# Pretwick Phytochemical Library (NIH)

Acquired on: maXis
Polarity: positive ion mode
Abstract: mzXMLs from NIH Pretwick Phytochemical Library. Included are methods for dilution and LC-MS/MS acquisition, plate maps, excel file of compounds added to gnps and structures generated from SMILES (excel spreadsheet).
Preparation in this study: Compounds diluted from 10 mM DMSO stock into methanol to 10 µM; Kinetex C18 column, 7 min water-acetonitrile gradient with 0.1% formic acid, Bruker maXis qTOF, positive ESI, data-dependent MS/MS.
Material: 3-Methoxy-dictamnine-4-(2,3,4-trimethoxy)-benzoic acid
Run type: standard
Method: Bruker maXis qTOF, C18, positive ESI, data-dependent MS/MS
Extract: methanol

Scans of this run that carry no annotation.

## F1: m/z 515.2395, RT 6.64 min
[469.1165, 34]
[458.3120, 29]
[441.1512, 9]
[398.3142, 28]
[373.1480, 16]
[372.9520, 4]
[371.1579, 38]
[365.3158, 39]
[343.2682, 31]
[300.8033, 24]
[272.9040, 38]
[271.1805, 29]
[265.9002, 30]
[189.1264, 9]
[171.1283, 23]
[158.9611, 28]
[149.0880, 32]
[144.0355, 23]
[143.0213, 100]
[107.9759, 39]
[104.9979, 34]

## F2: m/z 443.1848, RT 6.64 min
[423.3222, 43]
[419.2127, 24]
[418.8094, 15]
[386.8077, 51]
[380.8575, 41]
[380.6750, 15]
[376.3806, 20]
[365.1569, 50]
[345.1772, 58]
[333.7881, 51]
[326.1881, 7]
[312.2917, 58]
[299.7134, 14]
[297.1691, 36]
[277.7387, 14]
[252.8459, 54]
[208.1305, 51]
[195.0597, 100]
[151.0360, 51]
[139.0794, 57]
[122.0327, 31]
[103.0694, 65]

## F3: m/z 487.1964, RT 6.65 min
[460.3424, 83]
[411.7603, 92]
[408.7570, 65]
[403.1989, 60]
[385.1576, 60]
[365.1370, 56]
[362.1728, 65]
[315.1471, 100]
[252.2101, 40]
[220.0045, 65]
[215.1167, 23]
[206.9464, 73]
[205.1066, 69]
[148.9810, 69]
[111.0794, 81]

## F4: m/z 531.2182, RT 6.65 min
[529.1349, 53]
[525.6566, 55]
[523.2410, 80]
[516.3438, 63]
[504.3169, 63]
[485.3335, 71]
[462.2960, 100]
[453.4294, 10]
[423.8097, 67]
[414.3815, 10]
[399.2004, 61]
[395.2298, 49]
[335.2328, 59]
[333.2388, 59]
[312.2816, 92]
[295.1004, 65]
[284.2711, 29]
[274.1515, 88]
[244.9989, 59]
[226.9576, 71]
[184.8888, 51]
[105.0040, 90]

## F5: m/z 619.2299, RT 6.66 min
[615.7831, 93]
[582.5222, 75]
[564.6195, 84]
[517.3527, 100]
[491.4162, 68]
[437.2279, 84]
[435.1977, 71]
[398.1036, 79]
[385.1722, 82]
[366.8732, 86]
[358.1124, 68]
[346.9173, 66]
[335.8597, 66]
[240.9637, 73]
[226.9545, 71]
[218.9901, 75]
[199.1785, 91]
[198.2498, 73]
[173.9149, 82]
[141.9530, 77]
[135.0831, 75]
[129.9966, 82]

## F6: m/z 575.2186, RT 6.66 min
[573.7117, 66]
[571.6690, 56]
[533.6401, 62]
[483.3491, 69]
[469.3622, 74]
[458.2352, 66]
[449.2054, 77]
[434.8947, 66]
[409.1715, 59]
[393.2191, 62]
[321.1643, 67]
[316.1407, 57]
[298.8044, 59]
[287.1069, 89]
[268.8487, 64]
[261.2762, 72]
[255.9154, 64]
[240.9380, 62]
[200.8674, 79]
[187.0084, 66]
[107.9593, 67]
[105.9586, 100]

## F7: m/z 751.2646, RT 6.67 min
[735.8407, 71]
[690.9376, 71]
[684.7000, 53]
[615.8423, 80]
[538.3863, 57]
[533.0242, 88]
[532.8313, 59]
[509.0925, 88]
[499.7414, 53]
[425.3146, 69]
[389.8433, 51]
[373.1633, 49]
[359.1451, 84]
[343.2091, 78]
[343.1243, 82]
[338.2970, 55]
[313.1821, 100]
[307.1567, 80]
[259.9204, 82]
[246.8654, 98]
[200.9746, 65]
[196.8679, 57]

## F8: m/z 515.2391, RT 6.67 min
[512.7950, 100]
[474.9627, 25]
[472.9002, 38]
[371.1552, 54]
[343.1353, 90]
[255.1168, 77]
[236.1580, 79]
[210.9048, 42]
[208.9151, 85]
[207.1783, 52]
[192.9805, 67]
[184.8833, 81]
[143.0168, 88]
[140.0293, 35]
[117.0131, 75]
[115.0259, 58]
[107.9655, 67]
[104.9999, 88]
[104.0476, 29]

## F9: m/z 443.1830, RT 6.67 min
[441.2431, 89]
[383.1953, 70]
[379.0108, 72]
[332.0517, 85]
[311.2935, 66]
[287.1541, 100]
[238.9495, 70]
[215.9084, 21]
[208.0214, 11]
[195.0541, 77]
[184.8833, 85]
[149.0175, 72]
[110.0956, 100]

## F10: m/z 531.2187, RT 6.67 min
[529.1989, 47]
[510.3507, 60]
[467.6519, 56]
[463.0922, 58]
[415.0595, 28]
[409.2198, 49]
[404.8510, 72]
[389.1441, 100]
[273.8878, 58]
[261.1089, 60]
[250.1755, 65]
[250.1409, 79]
[241.1048, 61]
[231.8772, 37]
[180.9855, 81]
[171.0762, 61]
[161.0945, 54]
[160.0252, 74]
[140.1423, 72]
[106.0037, 84]
[105.0046, 84]
[102.9946, 53]

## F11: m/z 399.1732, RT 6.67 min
[352.3469, 78]
[342.0265, 34]
[330.2480, 54]
[330.1685, 22]
[329.1350, 39]
[315.1682, 58]
[312.1228, 13]
[303.1103, 73]
[301.1623, 58]
[283.2574, 100]
[282.9270, 60]
[185.8914, 39]
[175.0033, 58]
[157.0132, 54]
[139.0020, 73]
[128.0637, 69]

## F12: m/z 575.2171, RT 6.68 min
[573.3834, 66]
[533.7873, 61]
[489.7939, 85]
[476.0954, 71]
[460.9361, 63]
[427.2953, 64]
[411.8208, 68]
[393.2031, 66]
[385.1107, 66]
[363.2302, 64]
[334.0676, 64]
[314.8009, 71]
[308.8159, 61]
[275.1277, 61]
[252.9566, 78]
[240.9658, 66]
[230.9810, 80]
[226.9128, 100]
[187.0927, 63]
[177.1318, 68]
[146.0873, 61]
[97.1026, 63]

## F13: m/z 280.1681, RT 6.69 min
[264.9857, 5]
[251.1555, 29]
[238.1318, 40]
[165.1258, 31]
[163.1370, 48]
[149.0237, 100]
[133.0988, 27]
[117.0756, 18]
[111.0919, 47]
[109.0997, 40]
[95.0833, 35]

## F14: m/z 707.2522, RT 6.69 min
[673.4248, 74]
[667.7914, 60]
[544.0582, 64]
[528.9196, 71]
[517.8870, 60]
[431.3036, 72]
[426.2263, 64]
[425.2069, 66]
[364.1716, 83]
[355.2744, 74]
[321.2784, 62]
[307.1881, 60]
[249.2351, 97]
[226.9582, 71]
[219.0991, 83]
[209.0129, 60]
[207.0952, 79]
[162.0280, 100]
[155.9650, 71]
[144.9326, 67]
[135.0114, 93]
[128.9503, 71]

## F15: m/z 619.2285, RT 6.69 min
[617.4536, 58]
[584.9843, 52]
[579.3034, 55]
[556.8479, 57]
[530.6879, 57]
[451.9853, 50]
[448.2610, 62]
[433.1987, 52]
[411.0013, 60]
[361.1718, 75]
[357.1602, 48]
[339.2495, 62]
[337.1230, 50]
[328.8678, 55]
[294.1336, 70]
[291.1205, 70]
[288.9207, 58]
[267.9422, 70]
[242.9533, 60]
[170.9330, 78]
[135.0022, 67]
[107.9676, 100]

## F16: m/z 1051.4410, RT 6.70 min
[821.8173, 7]
[715.3082, 10]
[648.7798, 8]
[573.1594, 10]
[556.8854, 9]
[554.4037, 9]
[553.3919, 10]
[545.0010, 9]
[539.3931, 13]
[538.4012, 45]
[537.4723, 8]
[537.3892, 100]
[536.8864, 8]
[511.0974, 10]
[491.4515, 7]
[488.9046, 10]
[428.0691, 8]
[362.8093, 10]
[336.9512, 9]
[328.2942, 10]
[226.9575, 10]
[129.0498, 13]

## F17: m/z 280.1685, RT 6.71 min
[263.1552, 15]
[260.9001, 5]
[245.2233, 38]
[235.1102, 29]
[214.1370, 20]
[214.0018, 42]
[212.9504, 33]
[198.1154, 41]
[175.1482, 42]
[170.9955, 54]
[155.0815, 24]
[149.0261, 43]
[147.0826, 31]
[137.1335, 34]
[114.0906, 43]
[110.9598, 27]
[109.0986, 83]
[105.0693, 100]
[98.0680, 43]
[97.1026, 38]
[95.0853, 40]
[95.0446, 53]

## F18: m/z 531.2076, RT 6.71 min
[511.2595, 66]
[489.2745, 61]
[421.3385, 85]
[403.2549, 71]
[375.3157, 71]
[350.1835, 100]
[350.1500, 59]
[349.1714, 59]
[345.1823, 66]
[333.2388, 66]
[315.7198, 74]
[300.7584, 64]
[296.8193, 82]
[286.6856, 57]
[285.0435, 64]
[284.8688, 57]
[249.1567, 75]
[235.2292, 85]
[205.2321, 59]
[115.0793, 72]
[107.0081, 85]
[105.0061, 66]

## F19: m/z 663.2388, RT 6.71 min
[661.4600, 52]
[656.7234, 41]
[647.2507, 41]
[620.9304, 59]
[620.6031, 51]
[601.4706, 42]
[526.1588, 40]
[482.2604, 40]
[385.2007, 60]
[375.0844, 46]
[357.1377, 36]
[355.0458, 53]
[304.3658, 39]
[283.2653, 63]
[270.8660, 36]
[226.9486, 54]
[208.1105, 41]
[175.0296, 51]
[158.9545, 40]
[135.0045, 100]
[132.9860, 60]
[117.0541, 39]

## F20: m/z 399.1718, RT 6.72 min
[389.2856, 53]
[352.3209, 37]
[312.3023, 60]
[311.2942, 42]
[304.0603, 86]
[294.2771, 51]
[291.8138, 43]
[284.2611, 13]
[283.2683, 94]
[237.8924, 15]
[221.0626, 100]
[185.1541, 16]
[153.0557, 14]
[133.0644, 52]
[129.9805, 52]
[107.9676, 13]

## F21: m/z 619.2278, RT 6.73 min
[583.3347, 67]
[578.3509, 62]
[566.2952, 59]
[534.3580, 69]
[459.3013, 70]
[439.2931, 67]
[420.3383, 69]
[374.1523, 90]
[343.2277, 61]
[327.8294, 70]
[310.8304, 70]
[277.1553, 72]
[264.8790, 84]
[243.9317, 77]
[240.9715, 62]
[230.1139, 82]
[211.9960, 100]
[199.0972, 61]
[184.8861, 72]
[177.8717, 74]
[162.9948, 69]
[126.0648, 79]

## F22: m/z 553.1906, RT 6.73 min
[551.6145, 49]
[551.4229, 50]
[551.3546, 100]
[550.6333, 38]
[550.2971, 45]
[545.4568, 50]
[515.3630, 43]
[465.2279, 38]
[457.3029, 48]
[426.2096, 52]
[425.0727, 40]
[385.1642, 52]
[353.3977, 39]
[352.9526, 54]
[331.2110, 48]
[329.9228, 41]
[313.1833, 95]
[255.1525, 39]
[252.8681, 73]
[251.1083, 38]
[226.9517, 44]
[129.9876, 41]

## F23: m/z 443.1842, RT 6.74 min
[441.3312, 30]
[437.2182, 35]
[430.1349, 27]
[412.8799, 37]
[385.1795, 100]
[380.7722, 34]
[350.9438, 56]
[293.3185, 42]
[269.1557, 36]
[264.7138, 42]
[242.9318, 53]
[223.2787, 25]
[216.9861, 42]
[214.1312, 43]
[213.0347, 31]
[210.7951, 33]
[195.0598, 44]
[181.0793, 40]
[173.1207, 43]
[140.0835, 57]
[133.9913, 37]
[112.0506, 46]

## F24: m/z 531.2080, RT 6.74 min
[512.4124, 41]
[496.3660, 83]
[450.1679, 52]
[429.2520, 52]
[428.3659, 47]
[389.1606, 48]
[385.1812, 47]
[372.6678, 67]
[352.8404, 71]
[312.2953, 45]
[306.1288, 66]
[260.0008, 100]
[252.1475, 53]
[233.1186, 67]
[221.1485, 40]
[206.0627, 95]
[175.1350, 69]
[158.0625, 78]
[115.0217, 72]
[107.9635, 88]
[104.9996, 91]
[96.0563, 85]

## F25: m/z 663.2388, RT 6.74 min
[629.2056, 33]
[567.9162, 76]
[543.6965, 54]
[531.4037, 33]
[519.2787, 57]
[470.1519, 69]
[465.1334, 50]
[391.3225, 43]
[386.2092, 74]
[367.2929, 52]
[361.2789, 48]
[360.0889, 56]
[335.1855, 61]
[311.2481, 41]
[277.2116, 67]
[222.1382, 74]
[188.1288, 52]
[158.9621, 43]
[151.0360, 100]
[129.0702, 78]
[112.9943, 57]
[112.9626, 61]

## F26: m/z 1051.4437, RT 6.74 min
[773.5208, 11]
[754.0605, 12]
[731.2216, 14]
[538.3969, 40]
[537.4957, 11]
[537.3914, 100]
[521.0264, 12]
[491.7784, 11]
[481.5702, 11]
[468.3454, 11]
[453.1626, 18]
[420.3465, 12]
[408.3750, 16]
[402.8554, 12]
[385.2672, 16]
[371.1708, 13]
[370.2205, 13]
[343.8032, 11]
[329.9192, 14]
[268.8586, 11]
[203.0652, 13]
[158.9621, 13]

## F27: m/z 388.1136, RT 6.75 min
[385.2710, 26]
[383.0476, 14]
[381.9849, 9]
[306.9268, 32]
[296.3224, 34]
[285.1444, 14]
[277.1240, 32]
[276.1203, 100]
[195.1154, 36]
[185.1569, 35]
[176.1057, 32]
[168.1060, 32]
[166.1172, 37]
[137.0916, 39]
[133.0920, 46]
[117.9689, 22]
[111.0962, 32]
[110.9599, 41]
[96.0777, 36]

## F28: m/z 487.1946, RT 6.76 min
[436.8313, 29]
[427.2998, 79]
[405.1445, 46]
[405.0516, 9]
[400.8726, 32]
[306.1497, 41]
[293.0425, 41]
[258.9941, 88]
[257.0695, 68]
[252.8713, 32]
[251.1557, 46]
[165.1311, 100]

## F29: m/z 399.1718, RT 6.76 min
[397.4688, 47]
[397.0999, 65]
[358.0675, 82]
[312.2954, 96]
[296.2940, 100]
[283.2655, 67]
[261.2185, 55]
[255.2442, 55]
[220.0016, 71]
[188.8310, 29]

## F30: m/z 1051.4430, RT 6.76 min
[992.7283, 18]
[982.6578, 19]
[738.2303, 16]
[656.0915, 15]
[602.1642, 15]
[560.1597, 16]
[540.3743, 17]
[539.3934, 34]
[538.3952, 82]
[537.4536, 17]
[537.3968, 100]
[535.9281, 16]
[526.5974, 15]
[522.8134, 16]
[487.8186, 16]
[480.8673, 18]
[457.2392, 24]
[444.1413, 16]
[366.2943, 19]
[289.7373, 16]
[226.9504, 20]
[147.9553, 18]
